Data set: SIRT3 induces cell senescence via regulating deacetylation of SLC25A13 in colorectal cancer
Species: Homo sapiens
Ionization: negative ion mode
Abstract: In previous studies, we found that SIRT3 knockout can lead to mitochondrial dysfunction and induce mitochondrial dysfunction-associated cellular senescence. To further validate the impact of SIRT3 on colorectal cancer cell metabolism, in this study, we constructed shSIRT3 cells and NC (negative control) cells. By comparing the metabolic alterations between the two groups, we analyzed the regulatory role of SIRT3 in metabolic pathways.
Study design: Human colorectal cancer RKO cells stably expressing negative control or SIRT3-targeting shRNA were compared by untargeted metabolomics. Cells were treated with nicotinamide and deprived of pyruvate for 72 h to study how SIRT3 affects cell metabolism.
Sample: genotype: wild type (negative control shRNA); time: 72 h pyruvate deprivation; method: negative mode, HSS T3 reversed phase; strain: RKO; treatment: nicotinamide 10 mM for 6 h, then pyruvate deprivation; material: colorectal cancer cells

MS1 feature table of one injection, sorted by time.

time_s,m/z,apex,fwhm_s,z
652,835.529,1.5e6,68,-
652,957.628,9.1e5,21,1
652,173.924,2.5e5,45,-
652,623.257,1.9e5,80,-
653,522.281,1.1e6,74,-
653,554.323,5.6e5,31,1
653,552.329,3.2e5,19,-
653,340.202,3.0e5,58,-
654,429.078,2.0e6,37,1
654,810.526,8.0e5,81,-
654,445.185,7.9e5,5,-
654,619.286,7.6e5,89,-
654,859.527,1.9e5,18,-
655,483.271,1.3e6,67,-
655,885.546,1.1e6,74,-
655,883.531,8.9e5,92,-
655,173.117,5.3e5,6,-
655,90.932,3.8e5,120,-
655,169.085,3.1e5,6,-
655,536.206,2.4e5,16,-
655,723.497,2.2e5,6,-
655,578.343,2.1e5,22,-
655,333.134,1.7e5,18,-
655,525.297,1.6e5,23,-
655,104.023,1.6e5,5,-
655,687.540,1.5e5,13,-
656,269.138,1.4e6,8,1
656,200.118,1.4e6,9,1
656,324.199,6.8e5,5,-
656,523.285,3.7e5,41,-
656,284.186,2.3e5,10,-
656,959.636,1.9e5,25,-
656,478.257,1.8e5,15,-
656,520.265,1.6e5,15,-
657,315.180,3.0e5,4,-
658,297.118,8.8e5,5,-
658,251.113,4.7e5,5,-
658,481.040,4.3e5,4,-
658,149.023,1.8e5,21,-
658,214.047,1.6e5,12,-
658,105.044,1.5e5,15,-
658,752.532,1.5e5,8,-
658,544.265,1.5e5,10,-
659,343.071,1.4e6,7,1
659,439.151,1.1e6,5,-
659,329.232,5.2e5,13,-
659,267.143,4.6e5,31,-
659,441.147,3.5e5,5,-
659,556.266,3.1e5,49,-
659,620.289,2.9e5,33,-
659,508.339,2.6e5,29,-
659,502.292,2.3e5,31,-
659,141.017,1.9e5,17,-
659,89.924,1.9e5,15,-
659,353.214,1.8e5,31,-
659,135.049,1.7e5,24,-
659,153.867,1.6e5,13,-
660,266.150,1.2e6,42,-
660,422.229,7.0e5,5,-
660,333.090,7.0e5,6,-
660,172.078,3.4e5,7,-
660,165.054,2.0e5,5,-
660,508.266,2.0e5,19,-
660,255.113,2.0e5,5,-
660,229.143,1.8e5,8,-
660,267.072,1.5e5,7,-
661,122.034,5.9e5,51,-
661,760.510,5.3e5,73,-
661,118.028,3.9e5,105,-
661,481.255,3.1e5,29,-
661,716.411,2.9e5,5,-
661,496.302,1.8e5,10,-
662,192.927,1.0e6,160,-
662,289.068,9.5e5,5,-
662,290.196,4.6e5,6,-
662,91.028,3.3e5,41,-
662,199.096,2.2e5,17,-
662,721.539,1.8e5,17,-
663,530.284,1.6e6,21,1
663,569.363,1.4e6,33,1
663,243.159,1.2e6,5,-
663,742.427,4.7e5,4,-
663,489.175,2.6e5,6,-
663,311.221,2.1e5,7,-
664,571.286,9.8e5,61,-
664,293.178,7.4e5,44,1
664,96.836,7.2e5,14,-
664,505.311,6.8e5,41,-
664,187.132,5.2e5,6,-
664,462.263,4.4e5,24,-
664,761.513,2.5e5,47,-
664,494.287,2.5e5,16,-
664,610.227,1.8e5,21,-
665,786.526,1.3e6,78,-
665,857.514,5.4e5,74,-
665,494.251,5.4e5,58,-
665,621.302,4.3e5,50,-
665,553.361,2.9e5,7,-
665,795.547,1.8e5,9,-
666,467.295,1.5e6,19,1
